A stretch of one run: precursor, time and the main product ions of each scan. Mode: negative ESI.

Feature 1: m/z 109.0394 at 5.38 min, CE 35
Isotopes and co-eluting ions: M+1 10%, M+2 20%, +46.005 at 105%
60.2961 = 73
71.0124 = 86
76.9442 = 74
79.2892 = 90
83.0124 = 999

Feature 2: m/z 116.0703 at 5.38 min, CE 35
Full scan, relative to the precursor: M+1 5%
115.9195 = 7
116.0703 = 999

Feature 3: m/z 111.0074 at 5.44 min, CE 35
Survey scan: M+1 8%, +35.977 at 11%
53.8984 = 88
68.9943 = 999

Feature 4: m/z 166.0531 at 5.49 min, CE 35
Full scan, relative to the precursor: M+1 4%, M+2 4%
79.9559 = 359
80.9637 = 26
166.0531 = 999

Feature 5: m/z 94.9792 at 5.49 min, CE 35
76.9686 = 999
94.9792 = 550

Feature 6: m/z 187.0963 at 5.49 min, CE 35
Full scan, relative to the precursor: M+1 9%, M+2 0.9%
97.0645 = 52
125.0958 = 999
143.1062 = 26
169.0858 = 22
187.0963 = 390

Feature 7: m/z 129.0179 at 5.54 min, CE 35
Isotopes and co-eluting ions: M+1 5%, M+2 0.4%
57.0332 = 311
58.9925 = 378
67.0175 = 999
68.9943 = 362
71.0124 = 58
73.0281 = 20
83.0124 = 40
85.0281 = 208
85.0647 = 31
129.0178 = 121

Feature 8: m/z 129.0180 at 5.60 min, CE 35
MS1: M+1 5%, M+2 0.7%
57.9853 = 189
63.0026 = 189
71.0120 = 206
74.0232 = 237
85.0645 = 210
87.0438 = 999
88.0391 = 386

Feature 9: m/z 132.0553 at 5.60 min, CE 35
68.9943 = 141
71.0123 = 213
103.0025 = 173
115.9193 = 999

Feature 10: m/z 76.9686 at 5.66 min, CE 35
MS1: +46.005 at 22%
59.9658 = 7
76.9686 = 999

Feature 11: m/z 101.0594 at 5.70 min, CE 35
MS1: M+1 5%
53.6810 = 395
59.0125 = 999
61.4259 = 519
61.8309 = 409
65.1950 = 431
78.9467 = 514
91.9477 = 525
96.7586 = 483

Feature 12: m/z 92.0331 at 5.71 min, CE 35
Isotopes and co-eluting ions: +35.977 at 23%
65.0130 = 34
74.0226 = 20
75.9212 = 14
78.0488 = 16
90.0170 = 20
92.0331 = 999

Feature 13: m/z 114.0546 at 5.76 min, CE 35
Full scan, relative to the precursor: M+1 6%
66.0336 = 13
86.0233 = 9
114.0546 = 999

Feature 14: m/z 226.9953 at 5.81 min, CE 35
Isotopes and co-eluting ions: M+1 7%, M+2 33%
71.0124 = 130
80.9638 = 85
99.0074 = 104
111.0074 = 327
112.9866 = 999
113.0343 = 107
129.0180 = 193
140.0703 = 141
142.9969 = 94
173.0075 = 124

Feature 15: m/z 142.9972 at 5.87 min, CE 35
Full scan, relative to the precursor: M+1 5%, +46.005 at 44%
58.0284 = 201
71.0125 = 430
74.0234 = 338
83.0488 = 255
88.0391 = 315
101.0597 = 733
101.0705 = 999
103.0500 = 310
115.0023 = 264
118.0396 = 211

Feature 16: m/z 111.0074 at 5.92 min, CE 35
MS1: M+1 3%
68.9943 = 999
80.9646 = 103
84.8738 = 89
85.0281 = 126

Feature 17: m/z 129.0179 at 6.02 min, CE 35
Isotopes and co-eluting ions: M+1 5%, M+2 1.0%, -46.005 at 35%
57.0332 = 144
58.9925 = 303
67.0175 = 442
68.9942 = 230
71.0123 = 95
83.0124 = 34
83.0488 = 29
85.0281 = 999
99.0075 = 45
129.0175 = 182

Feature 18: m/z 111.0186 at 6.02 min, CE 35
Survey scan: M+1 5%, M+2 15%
53.6163 = 24
58.1161 = 25
69.6595 = 26
75.6676 = 25
83.0124 = 322
91.7438 = 27
93.4725 = 28
94.6507 = 29
96.3473 = 25
111.0186 = 999

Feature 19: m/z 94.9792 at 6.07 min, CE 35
76.9686 = 999
94.9792 = 525

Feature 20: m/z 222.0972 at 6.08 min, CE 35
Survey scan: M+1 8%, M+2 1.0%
57.0331 = 70
59.0125 = 90
59.9839 = 82
60.9917 = 999
71.0125 = 116
73.0281 = 370
83.0125 = 49
87.0074 = 78
101.0230 = 395
130.0500 = 118

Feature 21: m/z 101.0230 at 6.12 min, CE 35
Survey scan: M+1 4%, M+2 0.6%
59.0125 = 999
74.0315 = 119
75.0076 = 218
79.0131 = 126

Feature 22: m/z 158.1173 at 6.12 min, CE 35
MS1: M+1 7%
99.0439 = 6
128.0702 = 13
158.1173 = 999

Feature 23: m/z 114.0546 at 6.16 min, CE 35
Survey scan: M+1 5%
66.0334 = 12
70.0285 = 7
86.0232 = 11
86.0313 = 6
114.0546 = 999

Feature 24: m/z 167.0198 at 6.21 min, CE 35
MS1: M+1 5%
68.9944 = 20
69.0080 = 23
79.9559 = 19
96.0190 = 90
97.0028 = 16
124.0139 = 621
142.0243 = 25
167.0198 = 999

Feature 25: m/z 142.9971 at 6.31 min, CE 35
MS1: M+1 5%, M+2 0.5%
59.0123 = 80
71.0124 = 999
73.0282 = 97
83.0125 = 89
83.0488 = 133
87.0073 = 347
88.0387 = 135
101.0594 = 260
115.0022 = 710
118.0394 = 187

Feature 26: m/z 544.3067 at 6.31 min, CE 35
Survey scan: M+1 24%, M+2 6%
60.9917 = 217
71.0124 = 58
73.0280 = 156
101.0230 = 999
146.0818 = 45
150.0579 = 35
180.0106 = 35
316.1669 = 35
317.2278 = 44
518.2087 = 45

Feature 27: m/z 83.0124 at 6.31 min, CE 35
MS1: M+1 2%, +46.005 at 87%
55.0176 = 156
71.0124 = 275
73.0617 = 58
83.0124 = 999

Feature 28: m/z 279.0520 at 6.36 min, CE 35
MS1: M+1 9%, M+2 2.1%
61.0088 = 110
71.0124 = 21
99.0074 = 640
101.0038 = 103
135.0285 = 40
143.0138 = 34
161.0250 = 572
201.0195 = 27
219.0305 = 36
279.0521 = 999

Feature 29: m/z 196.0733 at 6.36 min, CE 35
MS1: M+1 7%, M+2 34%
59.0125 = 311
78.9577 = 51
79.9559 = 97
146.0808 = 999
152.0370 = 41
160.8408 = 399

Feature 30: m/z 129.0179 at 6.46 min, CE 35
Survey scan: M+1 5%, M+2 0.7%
69.0331 = 135
72.9418 = 84
74.0233 = 665
83.0118 = 68
85.0642 = 147
87.0438 = 999
87.0549 = 589
101.0233 = 102
113.0229 = 118

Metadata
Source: Mus musculus
Mass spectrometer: Thermo Q Exactive Orbitrap
Material: placenta
Genotype: wild type
Method: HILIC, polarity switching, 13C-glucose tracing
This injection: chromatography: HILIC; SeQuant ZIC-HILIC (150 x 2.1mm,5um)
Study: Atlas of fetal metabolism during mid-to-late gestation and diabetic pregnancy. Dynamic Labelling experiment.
